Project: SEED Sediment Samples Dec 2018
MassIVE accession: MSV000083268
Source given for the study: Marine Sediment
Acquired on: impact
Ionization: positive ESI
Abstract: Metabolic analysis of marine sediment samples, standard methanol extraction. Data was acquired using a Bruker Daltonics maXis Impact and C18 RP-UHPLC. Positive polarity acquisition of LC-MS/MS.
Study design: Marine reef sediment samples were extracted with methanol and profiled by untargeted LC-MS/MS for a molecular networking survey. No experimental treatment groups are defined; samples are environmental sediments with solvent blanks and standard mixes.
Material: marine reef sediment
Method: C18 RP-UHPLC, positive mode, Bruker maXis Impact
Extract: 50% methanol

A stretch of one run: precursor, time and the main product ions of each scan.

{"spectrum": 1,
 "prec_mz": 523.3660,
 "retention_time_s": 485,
 "peaks": {"243.1204": 7, "283.2655": 76, "284.2698": 12, "523.3657": 1000}}

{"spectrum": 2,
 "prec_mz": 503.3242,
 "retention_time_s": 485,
 "peaks": {"283.2663": 64, "284.2715": 8, "503.3235": 1000}}

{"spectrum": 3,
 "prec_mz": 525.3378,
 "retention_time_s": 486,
 "peaks": {"283.2657": 31, "522.3335": 7, "522.8389": 7, "523.3671": 349, "525.3364": 1000}}

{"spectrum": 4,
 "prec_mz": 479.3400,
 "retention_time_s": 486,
 "peaks": {"89.0604": 51, "90.9778": 19, "109.1017": 20, "133.0851": 40, "216.9248": 22, "283.2181": 24, "283.2647": 579, "284.2696": 106, "333.1929": 25, "479.3384": 1000}}

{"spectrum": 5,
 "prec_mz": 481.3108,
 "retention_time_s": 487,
 "peaks": {"283.2663": 38, "284.2697": 8, "479.3391": 33, "481.3101": 1000}}

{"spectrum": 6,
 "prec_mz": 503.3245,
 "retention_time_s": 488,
 "peaks": {"283.2670": 53, "307.2643": 128, "437.2878": 61, "501.3832": 79, "503.3227": 1000}}

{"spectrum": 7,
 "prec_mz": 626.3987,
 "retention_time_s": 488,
 "peaks": {"158.9657": 8, "226.9523": 13, "309.2785": 22, "329.9635": 7, "333.9515": 7, "393.9721": 7, "394.9854": 8, "414.9915": 7, "476.0027": 8, "477.0061": 7, "477.9953": 7, "478.9915": 13, "541.0153": 29, "542.0156": 7, "559.0239": 21, "622.0325": 15, "623.0378": 296, "624.0405": 84, "626.3989": 1000}}

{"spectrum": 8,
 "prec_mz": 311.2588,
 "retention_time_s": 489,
 "peaks": {"107.0860": 31, "270.2820": 102, "311.2595": 1000}}

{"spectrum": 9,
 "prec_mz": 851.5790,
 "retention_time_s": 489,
 "peaks": {"851.5795": 1000}}

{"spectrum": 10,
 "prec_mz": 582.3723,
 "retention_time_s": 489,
 "peaks": {"309.2811": 25, "310.2854": 6, "582.3723": 1000}}

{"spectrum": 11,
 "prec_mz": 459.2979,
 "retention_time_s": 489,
 "peaks": {"80.9485": 94, "283.2715": 104, "307.2686": 746, "457.3572": 206, "459.2990": 1000}}

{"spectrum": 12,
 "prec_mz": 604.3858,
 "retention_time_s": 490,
 "peaks": {"90.9776": 9, "128.9556": 11, "158.9688": 8, "200.9533": 31, "264.9281": 9, "307.2684": 28, "309.2805": 26, "311.2947": 14, "538.3466": 52, "538.8473": 43, "569.3613": 14, "583.0294": 23, "602.3787": 10, "602.8737": 13, "604.3854": 1000}}

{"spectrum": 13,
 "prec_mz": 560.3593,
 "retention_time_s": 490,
 "peaks": {"309.2827": 24, "310.2849": 5, "560.3588": 1000}}

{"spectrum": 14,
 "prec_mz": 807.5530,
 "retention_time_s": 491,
 "peaks": {"807.5530": 1000}}

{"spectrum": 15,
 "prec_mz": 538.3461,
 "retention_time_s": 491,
 "peaks": {"309.2821": 41, "310.2855": 8, "538.3452": 1000}}

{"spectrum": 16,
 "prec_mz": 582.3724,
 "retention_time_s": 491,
 "peaks": {"128.9568": 11, "309.2800": 33, "311.2988": 17, "516.3332": 40, "516.8353": 57, "517.3319": 13, "538.3424": 12, "580.3545": 19, "582.3715": 1000}}

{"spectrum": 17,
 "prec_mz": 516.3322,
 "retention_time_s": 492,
 "peaks": {"309.2821": 45, "310.2861": 12, "516.3314": 1000}}

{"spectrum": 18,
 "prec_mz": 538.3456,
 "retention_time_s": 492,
 "peaks": {"200.9521": 9, "309.2819": 24, "538.3450": 1000}}

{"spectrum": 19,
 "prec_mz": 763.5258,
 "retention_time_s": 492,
 "peaks": {"763.5251": 1000}}

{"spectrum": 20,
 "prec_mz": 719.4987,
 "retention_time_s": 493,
 "peaks": {"719.4988": 1000}}

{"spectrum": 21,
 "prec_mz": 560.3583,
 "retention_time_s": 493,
 "peaks": {"128.9546": 52, "158.9638": 53, "216.9271": 33, "309.2792": 71, "494.3167": 275, "494.8209": 247, "495.3237": 109, "538.6617": 43, "557.3007": 39, "557.3654": 50, "558.3832": 64, "560.3580": 1000}}

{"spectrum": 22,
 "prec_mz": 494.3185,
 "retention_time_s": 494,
 "peaks": {"309.2813": 29, "310.2845": 10, "494.3179": 1000}}

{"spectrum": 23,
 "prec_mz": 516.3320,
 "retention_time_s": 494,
 "peaks": {"309.2843": 34, "516.3306": 1000}}

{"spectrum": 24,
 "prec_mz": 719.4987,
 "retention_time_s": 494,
 "peaks": {"716.4705": 7, "716.9650": 8, "717.4731": 5, "719.4989": 1000}}

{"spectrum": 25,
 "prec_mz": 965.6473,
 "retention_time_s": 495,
 "peaks": {"309.2816": 7, "310.2845": 6, "965.6478": 1000}}

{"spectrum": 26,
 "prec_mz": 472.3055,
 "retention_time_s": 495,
 "peaks": {"200.9522": 37, "309.2803": 38, "310.2943": 16, "472.3055": 1000}}

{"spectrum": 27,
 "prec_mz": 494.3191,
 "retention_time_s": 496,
 "peaks": {"90.9770": 22, "309.2817": 26, "494.3196": 1000}}

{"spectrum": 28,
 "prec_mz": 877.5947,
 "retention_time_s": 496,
 "peaks": {"877.5953": 1000}}

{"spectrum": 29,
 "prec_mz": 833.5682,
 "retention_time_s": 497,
 "peaks": {"833.5682": 1000}}

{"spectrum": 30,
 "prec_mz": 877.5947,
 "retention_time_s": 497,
 "peaks": {"877.5944": 1000}}

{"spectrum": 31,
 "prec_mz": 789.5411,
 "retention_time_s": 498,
 "peaks": {"789.5415": 1000}}

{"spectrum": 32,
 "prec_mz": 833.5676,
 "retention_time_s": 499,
 "peaks": {"812.8419": 5, "813.5220": 5, "831.5225": 8, "832.0260": 10, "833.5677": 1000}}

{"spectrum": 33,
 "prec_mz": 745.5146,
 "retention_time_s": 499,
 "peaks": {"745.5148": 1000}}

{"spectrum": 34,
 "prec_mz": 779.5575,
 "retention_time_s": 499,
 "peaks": {"89.0596": 7, "133.0874": 10, "200.9544": 6, "226.9541": 6, "307.2646": 15, "309.2825": 95, "310.2863": 9, "353.3098": 6, "708.9462": 5, "776.4747": 14, "776.9768": 9, "777.4906": 9, "778.0018": 6, "779.5562": 1000}}

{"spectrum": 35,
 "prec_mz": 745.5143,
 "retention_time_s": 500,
 "peaks": {"745.5145": 1000}}

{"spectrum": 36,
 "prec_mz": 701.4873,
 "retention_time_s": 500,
 "peaks": {"701.4875": 1000}}

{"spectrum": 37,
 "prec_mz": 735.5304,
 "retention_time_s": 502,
 "peaks": {"95.0862": 44, "147.1127": 32, "158.9649": 41, "200.9535": 108, "216.9242": 54, "226.9512": 52, "307.2657": 168, "308.2658": 79, "337.3125": 64, "664.4211": 44, "699.4489": 51, "710.1150": 79, "710.4501": 153, "710.7927": 57, "732.4579": 188, "732.5195": 41, "732.9614": 114, "733.4746": 142, "733.5153": 206, "733.9451": 52, "733.9805": 46, "735.5319": 1000}}

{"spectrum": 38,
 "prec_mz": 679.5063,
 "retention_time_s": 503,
 "peaks": {"90.9752": 95, "133.0851": 73, "158.9636": 57, "200.9539": 702, "216.9196": 76, "226.9520": 139, "280.8960": 60, "309.2816": 1000, "310.2164": 60, "310.2839": 280, "336.9330": 99, "613.4362": 434, "614.4385": 100, "642.4153": 134, "642.9099": 96, "643.4154": 76, "676.4289": 133, "676.7707": 81, "677.1008": 70, "677.4338": 370, "677.9301": 286}}

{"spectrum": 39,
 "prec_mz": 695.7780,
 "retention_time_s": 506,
 "peaks": {"90.9768": 22, "158.9659": 27, "216.9245": 27, "218.9187": 17, "226.9540": 74, "227.2049": 13, "307.2640": 94, "309.2793": 50, "310.2847": 20, "352.9185": 11, "393.2152": 11, "437.2492": 11, "657.4277": 14, "692.4900": 28, "693.4550": 21, "693.5046": 12, "693.9572": 13, "695.7780": 1000}}

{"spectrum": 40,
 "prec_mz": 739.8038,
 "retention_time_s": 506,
 "peaks": {"158.9647": 14, "200.9525": 55, "216.9198": 19, "307.2680": 40, "309.2809": 36, "310.2965": 13, "336.9294": 23, "342.8761": 12, "695.4416": 90, "695.7747": 171, "696.1123": 92, "696.4445": 49, "696.7832": 18, "724.7835": 18, "725.1392": 20, "725.4690": 24, "725.7955": 13, "736.4574": 15, "736.9911": 16, "737.4724": 30, "739.8038": 1000}}

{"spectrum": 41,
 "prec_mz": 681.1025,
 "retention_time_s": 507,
 "peaks": {"128.9544": 20, "200.9551": 43, "216.9265": 25, "226.9496": 27, "284.9076": 14, "307.2662": 71, "309.2787": 79, "666.7657": 14, "677.4268": 23, "677.9400": 38, "678.4221": 42, "678.9363": 25, "679.4305": 26, "679.4667": 22, "681.1010": 1000}}

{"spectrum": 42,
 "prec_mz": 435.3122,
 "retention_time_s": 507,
 "peaks": {"184.8896": 16, "309.2833": 24, "435.3119": 1000}}

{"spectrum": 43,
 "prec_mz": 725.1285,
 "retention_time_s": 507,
 "peaks": {"133.0856": 50, "158.9655": 46, "200.9539": 39, "226.9538": 71, "284.1978": 32, "307.2638": 79, "309.2823": 36, "657.4572": 57, "658.4507": 29, "680.7604": 82, "681.0950": 124, "681.4368": 102, "681.7719": 34, "682.0972": 23, "710.1144": 36, "722.1977": 22, "722.4299": 24, "723.4764": 57, "725.1286": 1000}}

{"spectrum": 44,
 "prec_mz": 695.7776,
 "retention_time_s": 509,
 "peaks": {"158.9659": 34, "200.9533": 15, "216.9239": 34, "226.9532": 68, "307.2610": 22, "352.9001": 21, "651.4175": 53, "651.7480": 80, "652.0869": 14, "680.7692": 15, "692.9272": 21, "693.4583": 15, "693.9500": 12, "695.7767": 1000}}

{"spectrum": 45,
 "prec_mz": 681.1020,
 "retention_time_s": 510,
 "peaks": {"90.9761": 25, "109.1010": 20, "200.9560": 20, "201.9626": 20, "216.9224": 43, "218.9218": 32, "226.9516": 21, "307.2699": 44, "637.0655": 32, "637.4104": 44, "678.1686": 32, "678.4120": 26, "678.4666": 21, "679.4314": 33, "681.1002": 1000}}

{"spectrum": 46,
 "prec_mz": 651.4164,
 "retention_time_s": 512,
 "peaks": {"128.9552": 30, "307.2643": 38, "311.3017": 74, "493.3109": 41, "607.7183": 36, "648.4051": 79, "649.4185": 742, "651.4148": 1000}}

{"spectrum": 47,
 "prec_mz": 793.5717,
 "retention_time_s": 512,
 "peaks": {"90.9766": 13, "200.9521": 18, "216.9229": 35, "226.9567": 32, "227.2066": 21, "294.9423": 13, "307.2577": 13, "384.8563": 15, "728.5054": 15, "768.8400": 17, "769.1573": 26, "773.7453": 23, "789.5422": 14, "790.5419": 53, "791.4853": 13, "791.5431": 40, "792.0086": 14, "793.5709": 1000}}

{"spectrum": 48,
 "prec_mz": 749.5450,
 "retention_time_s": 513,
 "peaks": {"90.9776": 5, "200.9502": 11, "216.9249": 21, "218.9191": 5, "226.9525": 25, "716.4731": 6, "746.5092": 22, "746.9603": 5, "747.5289": 9, "749.5444": 1000}}

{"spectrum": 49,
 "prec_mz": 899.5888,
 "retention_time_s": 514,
 "peaks": {"107.0845": 7, "133.0862": 16, "158.9641": 9, "177.1134": 9, "200.9539": 17, "216.9268": 23, "226.9535": 50, "245.2270": 10, "307.2664": 90, "308.2661": 21, "352.9072": 14, "420.8888": 10, "488.8716": 7, "556.8860": 7, "868.5286": 9, "881.8828": 10, "896.2275": 29, "896.5627": 35, "896.8912": 22, "897.2278": 9, "897.5771": 11, "899.5869": 1000}}

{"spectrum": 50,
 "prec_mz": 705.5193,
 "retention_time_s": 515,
 "peaks": {"158.9644": 43, "216.9251": 14, "226.9539": 74, "232.9093": 11, "241.1759": 9, "307.2719": 9, "337.3103": 11, "338.3187": 9, "368.8942": 13, "605.3911": 17, "671.9393": 9, "681.1039": 12, "702.4869": 25, "703.4250": 24, "703.4825": 27, "703.9353": 15, "705.5172": 1000}}

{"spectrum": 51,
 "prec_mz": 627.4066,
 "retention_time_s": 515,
 "peaks": {"158.9623": 10, "216.9248": 16, "226.9539": 15, "311.2967": 30, "312.3035": 10, "457.9979": 7, "477.9999": 7, "542.0175": 7, "560.0186": 9, "607.3887": 12, "624.0365": 63, "624.3941": 14, "625.0452": 8, "627.4056": 1000}}

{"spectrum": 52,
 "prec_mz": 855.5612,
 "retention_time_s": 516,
 "peaks": {"89.0614": 8, "158.9664": 11, "200.9559": 22, "226.9522": 22, "263.2366": 8, "307.2663": 55, "308.2726": 17, "310.9287": 17, "378.8373": 10, "378.9187": 20, "446.9054": 7, "808.5033": 7, "824.2570": 10, "824.4954": 9, "852.2112": 13, "852.5351": 49, "852.8634": 26, "853.2106": 21, "853.5347": 12, "853.5845": 8, "854.0413": 16, "855.5616": 1000}}

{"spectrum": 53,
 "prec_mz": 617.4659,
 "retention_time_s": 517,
 "peaks": {"393.9738": 8, "413.9771": 6, "415.9741": 5, "455.9869": 6, "475.9983": 8, "477.9935": 14, "540.0099": 40, "558.0210": 9, "583.3779": 72, "583.8804": 50, "584.3792": 16, "617.4653": 1000}}

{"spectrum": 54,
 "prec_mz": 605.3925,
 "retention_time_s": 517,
 "peaks": {"184.8900": 8, "200.9527": 60, "216.9261": 13, "311.2970": 17, "602.3873": 8, "603.3860": 9, "603.4511": 13, "605.3916": 1000}}

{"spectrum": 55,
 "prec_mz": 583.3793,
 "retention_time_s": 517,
 "peaks": {"311.2953": 16, "583.3785": 1000}}

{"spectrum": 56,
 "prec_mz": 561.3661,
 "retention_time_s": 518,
 "peaks": {"311.2955": 21, "312.2993": 6, "561.3657": 1000}}

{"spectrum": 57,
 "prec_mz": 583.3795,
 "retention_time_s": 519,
 "peaks": {"158.9655": 24, "184.8911": 30, "200.9669": 25, "252.8792": 24, "517.3404": 24, "517.8443": 25, "583.3783": 1000}}

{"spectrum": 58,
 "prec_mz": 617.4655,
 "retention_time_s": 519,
 "peaks": {"216.9263": 85, "287.9458": 68, "289.9458": 104, "331.9558": 108, "333.9542": 69, "337.3126": 106, "338.3206": 64, "351.9609": 77, "352.9487": 69, "353.9561": 72, "393.9750": 176, "413.9797": 146, "415.9810": 126, "455.9931": 214, "475.9987": 269, "477.9940": 362, "540.0098": 1000, "558.0220": 330, "583.3761": 167, "614.3837": 80, "615.3878": 98, "617.4662": 624}}

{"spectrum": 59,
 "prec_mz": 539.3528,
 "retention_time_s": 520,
 "peaks": {"200.9535": 24, "311.2967": 24, "539.3525": 1000}}

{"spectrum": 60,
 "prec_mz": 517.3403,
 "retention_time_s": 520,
 "peaks": {"311.2979": 27, "517.3389": 1000}}

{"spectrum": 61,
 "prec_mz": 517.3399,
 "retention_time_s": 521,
 "peaks": {"128.9542": 5, "311.2981": 13, "312.3040": 6, "517.3392": 1000}}

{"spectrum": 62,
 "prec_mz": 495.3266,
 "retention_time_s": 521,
 "peaks": {"90.9744": 6, "158.9641": 10, "311.2954": 16, "312.3031": 8, "495.3256": 1000}}

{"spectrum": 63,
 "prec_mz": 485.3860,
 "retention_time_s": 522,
 "peaks": {"89.0582": 8, "90.9778": 9, "226.9585": 11, "242.8457": 8, "256.2635": 10, "283.2675": 10, "311.2970": 162, "312.3037": 29, "483.3739": 8, "485.3856": 1000}}
